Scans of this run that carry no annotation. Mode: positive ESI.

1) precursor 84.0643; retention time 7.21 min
> (56.050, 999)
> (57.941, 62)

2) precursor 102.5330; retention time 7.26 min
> (56.966, 999)
> (70.013, 112)
> (79.018, 295)
> (88.024, 166)

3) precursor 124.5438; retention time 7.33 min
> (83.061, 999)
> (84.045, 142)
> (84.056, 199)
> (107.060, 265)

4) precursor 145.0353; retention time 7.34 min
> (62.930, 467)
> (84.960, 41)
> (97.008, 79)
> (103.956, 102)
> (121.966, 999)
> (122.019, 779)
> (145.035, 181)

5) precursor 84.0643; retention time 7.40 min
> (56.050, 999)

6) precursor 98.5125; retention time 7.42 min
> (56.966, 999)
> (57.045, 137)
> (70.066, 62)

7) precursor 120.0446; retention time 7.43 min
> (67.990, 68)
> (102.092, 999)
> (120.045, 93)

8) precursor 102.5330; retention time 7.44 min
> (56.965, 999)
> (70.013, 115)
> (79.018, 398)
> (88.023, 152)

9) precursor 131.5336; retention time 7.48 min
> (86.097, 999)
> (99.004, 104)
> (122.019, 233)

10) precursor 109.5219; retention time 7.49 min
> (69.045, 46)
> (77.999, 149)
> (86.007, 40)
> (87.004, 999)
> (96.010, 123)
> (98.014, 53)

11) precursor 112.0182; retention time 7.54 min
> (56.966, 163)
> (68.008, 65)
> (77.013, 177)
> (89.002, 999)
> (98.008, 552)
> (100.013, 57)
> (112.018, 172)

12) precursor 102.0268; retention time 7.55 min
> (56.965, 999)
> (70.013, 129)
> (79.018, 472)
> (88.024, 205)

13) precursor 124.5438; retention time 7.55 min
> (83.061, 999)
> (84.045, 134)
> (84.056, 210)
> (107.061, 296)

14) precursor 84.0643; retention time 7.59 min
> (56.050, 999)
> (70.030, 221)
> (70.034, 294)

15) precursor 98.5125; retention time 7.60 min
> (56.965, 999)
> (57.045, 195)
> (70.065, 42)
> (71.050, 49)

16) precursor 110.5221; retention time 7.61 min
> (56.966, 43)
> (69.045, 60)
> (72.938, 63)
> (77.999, 153)
> (87.005, 999)
> (88.005, 409)
> (88.023, 83)
> (90.948, 46)
> (96.010, 135)
> (97.010, 222)
> (99.013, 70)

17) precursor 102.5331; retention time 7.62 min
> (56.965, 999)
> (70.013, 116)
> (79.018, 307)
> (88.024, 174)

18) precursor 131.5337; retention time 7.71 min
> (86.097, 999)
> (99.003, 60)
> (122.019, 107)

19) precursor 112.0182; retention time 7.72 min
> (77.013, 52)
> (79.997, 40)
> (89.002, 999)
> (98.008, 424)
> (112.018, 144)

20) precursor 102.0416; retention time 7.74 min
> (56.965, 999)
> (70.013, 134)
> (79.018, 505)
> (88.024, 205)

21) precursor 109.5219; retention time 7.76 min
> (69.045, 49)
> (77.999, 135)
> (87.004, 999)
> (96.010, 122)
> (98.014, 69)

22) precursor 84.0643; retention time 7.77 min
> (56.050, 999)

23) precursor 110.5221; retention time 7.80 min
> (56.965, 49)
> (69.045, 109)
> (72.937, 83)
> (77.999, 134)
> (87.004, 999)
> (88.005, 608)
> (90.948, 44)
> (96.010, 156)
> (97.010, 311)
> (99.014, 77)

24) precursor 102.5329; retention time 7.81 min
> (56.966, 999)
> (70.013, 100)
> (79.018, 404)
> (88.024, 161)

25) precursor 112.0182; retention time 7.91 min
> (79.997, 46)
> (89.002, 999)
> (98.008, 596)
> (101.012, 44)
> (112.018, 240)

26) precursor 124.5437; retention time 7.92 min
> (83.061, 999)
> (84.045, 142)
> (84.056, 164)
> (107.060, 237)

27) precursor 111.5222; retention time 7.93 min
> (56.965, 69)
> (69.070, 79)
> (79.000, 48)
> (88.005, 999)
> (89.002, 324)
> (93.932, 42)
> (97.010, 618)
> (98.007, 115)

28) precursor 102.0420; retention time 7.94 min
> (56.965, 999)
> (70.013, 101)
> (79.018, 442)
> (88.024, 230)

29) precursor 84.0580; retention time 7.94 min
> (56.050, 434)
> (58.937, 30)
> (84.056, 999)

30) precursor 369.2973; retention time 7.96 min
> (79.100, 11)
> (203.757, 11)
> (369.297, 999)

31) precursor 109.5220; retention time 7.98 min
> (69.045, 67)
> (77.999, 121)
> (86.007, 42)
> (87.004, 999)
> (96.009, 97)
> (98.014, 101)

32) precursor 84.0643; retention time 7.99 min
> (56.050, 999)
> (77.111, 65)

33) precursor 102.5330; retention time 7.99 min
> (56.965, 999)
> (70.013, 85)
> (79.018, 437)
> (88.024, 238)

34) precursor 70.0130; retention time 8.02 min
> (51.077, 991)
> (65.113, 907)
> (67.138, 999)

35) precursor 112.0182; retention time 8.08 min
> (89.002, 999)
> (98.008, 558)
> (112.018, 267)

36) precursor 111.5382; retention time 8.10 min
> (57.058, 48)
> (70.040, 83)
> (70.066, 57)
> (83.068, 43)
> (83.969, 43)
> (88.005, 999)
> (89.002, 689)
> (97.010, 441)
> (98.008, 370)

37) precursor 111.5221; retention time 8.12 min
> (70.066, 57)
> (88.005, 999)
> (89.002, 350)
> (97.010, 652)
> (98.008, 218)

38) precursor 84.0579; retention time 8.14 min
> (56.050, 524)
> (74.930, 37)
> (84.056, 999)

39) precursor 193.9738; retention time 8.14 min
> (58.066, 248)
> (107.049, 140)
> (135.044, 999)
> (176.071, 66)

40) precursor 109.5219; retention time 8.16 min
> (69.045, 107)
> (74.998, 43)
> (77.999, 139)
> (86.007, 43)
> (87.004, 999)
> (96.010, 127)
> (98.014, 135)

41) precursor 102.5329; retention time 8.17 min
> (56.965, 999)
> (70.013, 81)
> (79.018, 397)
> (88.024, 195)

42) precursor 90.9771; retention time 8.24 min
> (50.201, 477)
> (65.039, 868)
> (65.884, 529)
> (70.782, 757)
> (70.785, 999)
> (75.835, 366)

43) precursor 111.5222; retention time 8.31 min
> (70.066, 82)
> (88.005, 999)
> (89.002, 417)
> (97.010, 471)
> (98.008, 197)

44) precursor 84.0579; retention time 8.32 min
> (56.050, 464)
> (57.053, 57)
> (71.900, 63)
> (84.056, 999)

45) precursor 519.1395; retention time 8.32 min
> (73.047, 269)
> (91.058, 541)
> (114.074, 144)
> (149.045, 252)
> (167.055, 457)
> (225.042, 97)
> (239.095, 47)
> (266.998, 134)
> (281.051, 157)
> (283.030, 219)
> (299.061, 999)
> (344.977, 283)
> (359.028, 44)
> (415.038, 196)

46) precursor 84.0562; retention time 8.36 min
> (56.050, 395)
> (67.055, 36)
> (84.056, 999)

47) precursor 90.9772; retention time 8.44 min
> (50.124, 392)
> (51.718, 413)
> (53.312, 378)
> (65.039, 906)
> (71.184, 999)
> (84.741, 365)

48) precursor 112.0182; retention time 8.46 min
> (79.997, 59)
> (88.005, 63)
> (89.002, 999)
> (97.010, 61)
> (98.008, 665)
> (101.011, 85)
> (112.018, 381)

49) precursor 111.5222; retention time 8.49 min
> (70.066, 107)
> (79.000, 59)
> (88.005, 999)
> (89.002, 430)
> (97.010, 608)
> (98.007, 225)
> (106.015, 45)

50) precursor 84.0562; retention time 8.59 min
> (56.050, 362)
> (57.054, 79)
> (84.056, 999)

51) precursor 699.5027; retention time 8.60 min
> (265.154, 51)
> (374.266, 168)
> (378.236, 20)
> (441.344, 108)
> (457.337, 27)
> (487.350, 408)
> (540.413, 28)
> (556.404, 23)
> (586.417, 190)
> (600.436, 24)
> (699.502, 999)

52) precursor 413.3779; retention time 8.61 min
> (67.055, 221)
> (69.070, 471)
> (79.055, 243)
> (81.070, 697)
> (83.086, 218)
> (91.055, 218)
> (93.070, 292)
> (95.086, 626)
> (105.070, 507)
> (107.086, 391)
> (109.101, 318)
> (133.101, 286)
> (145.101, 231)
> (159.117, 462)
> (173.132, 263)
> (213.164, 242)
> (395.368, 873)
> (413.381, 999)

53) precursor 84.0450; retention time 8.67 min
> (56.050, 259)
> (57.054, 80)
> (84.045, 999)

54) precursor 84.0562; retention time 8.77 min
> (56.050, 394)
> (57.054, 142)
> (73.089, 33)
> (75.030, 29)
> (84.056, 999)

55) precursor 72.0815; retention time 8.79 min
> (55.019, 29)
> (55.055, 370)
> (57.058, 113)
> (72.081, 999)

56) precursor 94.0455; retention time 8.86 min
> (65.007, 72)
> (71.030, 999)
> (80.035, 301)
> (83.038, 89)

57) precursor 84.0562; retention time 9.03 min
> (56.050, 488)
> (57.054, 473)
> (68.969, 21)
> (84.056, 999)

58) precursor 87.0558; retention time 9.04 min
> (51.952, 56)
> (59.061, 131)
> (70.066, 999)
> (87.056, 418)

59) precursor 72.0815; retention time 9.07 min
> (55.019, 21)
> (55.055, 335)
> (57.058, 87)
> (72.081, 999)

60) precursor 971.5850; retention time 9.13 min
> (203.143, 135)
> (219.174, 482)
> (301.177, 142)
> (369.203, 213)
> (413.230, 66)
> (677.388, 77)
> (733.424, 65)
> (829.451, 62)
> (857.444, 107)
> (858.450, 179)
> (869.516, 181)
> (896.503, 129)
> (897.510, 999)
> (915.526, 87)
> (923.564, 65)
> (938.586, 533)
> (953.568, 70)
> (971.582, 730)

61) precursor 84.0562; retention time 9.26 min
> (56.050, 678)
> (57.054, 999)
> (84.056, 937)

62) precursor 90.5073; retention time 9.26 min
> (65.039, 59)
> (72.045, 71)
> (72.081, 999)

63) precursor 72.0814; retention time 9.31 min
> (55.055, 400)
> (57.058, 93)
> (72.081, 999)

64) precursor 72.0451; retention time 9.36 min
> (55.019, 90)
> (55.055, 999)
> (57.058, 311)
> (72.045, 577)

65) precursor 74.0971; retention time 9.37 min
> (56.050, 219)
> (57.034, 18)
> (57.071, 21)
> (74.097, 999)

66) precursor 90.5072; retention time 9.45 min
> (65.039, 67)
> (72.045, 220)
> (72.081, 999)

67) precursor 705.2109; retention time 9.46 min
> (73.047, 437)
> (91.058, 999)
> (114.073, 400)
> (167.055, 176)
> (225.043, 344)
> (226.043, 213)
> (227.041, 186)
> (285.004, 149)
> (287.007, 146)
> (299.059, 178)
> (301.060, 201)
> (355.069, 139)
> (356.070, 204)
> (357.068, 207)
> (358.069, 238)
> (361.026, 134)
> (373.099, 143)
> (432.086, 170)

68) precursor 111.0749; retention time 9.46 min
> (68.050, 41)
> (70.029, 47)
> (70.066, 400)
> (78.999, 41)
> (83.061, 48)
> (88.005, 999)
> (97.010, 571)

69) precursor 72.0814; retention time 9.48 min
> (55.019, 30)
> (55.055, 354)
> (56.050, 24)
> (57.058, 108)
> (72.081, 999)

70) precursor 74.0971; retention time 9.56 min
> (56.050, 374)
> (57.034, 17)
> (57.071, 32)
> (74.097, 999)

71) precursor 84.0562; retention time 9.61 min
> (56.050, 526)
> (57.054, 999)
> (84.056, 503)

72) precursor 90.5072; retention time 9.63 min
> (70.066, 69)
> (72.045, 252)
> (72.081, 999)
> (84.909, 49)

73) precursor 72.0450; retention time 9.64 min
> (54.035, 67)
> (55.019, 117)
> (55.055, 999)
> (56.050, 85)
> (57.058, 352)
> (69.469, 132)
> (72.045, 766)

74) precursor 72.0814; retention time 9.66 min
> (53.039, 17)
> (54.035, 19)
> (55.019, 27)
> (55.055, 286)
> (56.050, 19)
> (57.058, 90)
> (72.081, 999)

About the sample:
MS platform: Q Exactive Plus
Sample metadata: extract: methanol/dichloromethane/ethyl acetate/acetonitrile 1:1:1:1; setting: city: Oklahoma City; material: backyard soil; state: OK; method: C18 reverse phase, positive mode, Q Exactive Plus
Dataset: Universtiy of Oklahoma USA soils 2019
MassIVE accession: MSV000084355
